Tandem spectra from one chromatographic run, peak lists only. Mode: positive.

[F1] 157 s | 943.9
#Product m/z,INTENSITY
394.2,0.09
442.5,0.08
578.7,0.07
706.7,0.09
746.9,0.08
752.2,0.08
778.3,0.11
829.2,0.09
858.1,0.08
944.0,1.00

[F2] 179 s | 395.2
#Product m/z,INTENSITY
121.7,0.07
292.6,0.06
335.1,0.07
357.2,0.08
378.3,0.07
392.2,0.08
393.2,0.50
393.3,0.07
395.2,0.16
395.2,1.00

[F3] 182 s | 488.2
#Product m/z,INTENSITY
221.1,0.04
270.6,0.04
325.4,0.04
411.2,0.04
411.2,0.04
413.3,0.09
470.3,0.11
471.3,0.06
485.8,0.04
488.3,1.00

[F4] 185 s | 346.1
#Product m/z,INTENSITY
181.5,0.05
204.6,0.06
211.1,0.11
226.1,0.07
240.0,0.06
304.2,0.06
308.0,0.05
344.1,0.08
346.1,0.07
346.2,1.00

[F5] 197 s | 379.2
#Product m/z,INTENSITY
157.1,0.01
293.2,0.01
305.3,0.01
337.0,0.01
356.7,0.01
361.2,0.01
377.1,0.01
377.2,0.19
379.2,0.03
379.2,1.00

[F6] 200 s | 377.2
#Product m/z,INTENSITY
139.0,0.02
144.0,0.02
273.1,0.02
296.1,0.02
312.1,0.02
332.2,0.02
375.2,0.02
375.2,0.07
377.2,1.00
377.5,0.02

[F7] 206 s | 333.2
#Product m/z,INTENSITY
119.1,0.03
179.1,0.03
180.0,0.03
207.1,0.03
253.1,0.03
297.2,0.03
315.2,0.04
331.2,0.45
331.3,0.03
333.2,1.00

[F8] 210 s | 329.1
#Product m/z,INTENSITY
133.1,0.12
189.3,0.09
215.0,0.09
251.2,0.10
271.2,0.09
285.3,0.10
298.9,0.09
327.2,0.20
329.2,1.00
329.2,0.11

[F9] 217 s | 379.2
#Product m/z,INTENSITY
152.9,0.11
177.0,0.08
192.1,0.08
193.1,0.09
337.6,0.09
346.2,0.08
355.2,0.11
376.9,0.09
377.2,0.50
379.2,1.00

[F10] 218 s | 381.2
#Product m/z,INTENSITY
133.1,0.08
191.0,0.09
267.5,0.08
303.2,0.09
307.9,0.08
311.4,0.09
336.6,0.09
379.2,0.14
379.2,0.71
381.3,1.00

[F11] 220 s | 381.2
#Product m/z,INTENSITY
235.2,0.07
243.1,0.07
259.0,0.07
343.9,0.07
343.9,0.07
350.0,0.07
367.2,0.07
373.7,0.09
379.2,0.64
381.3,1.00

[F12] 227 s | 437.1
#Product m/z,INTENSITY
225.1,0.08
330.4,0.08
350.5,0.08
356.2,0.08
361.2,0.08
367.2,0.09
377.0,0.08
388.2,0.09
419.1,0.08
437.2,1.00

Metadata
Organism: Cyanobacteria
Acquired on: maXis
Preparation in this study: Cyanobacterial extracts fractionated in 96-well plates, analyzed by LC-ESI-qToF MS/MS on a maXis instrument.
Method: LC-ESI-qToF MS/MS, maXis
Title: Cyanobacteria
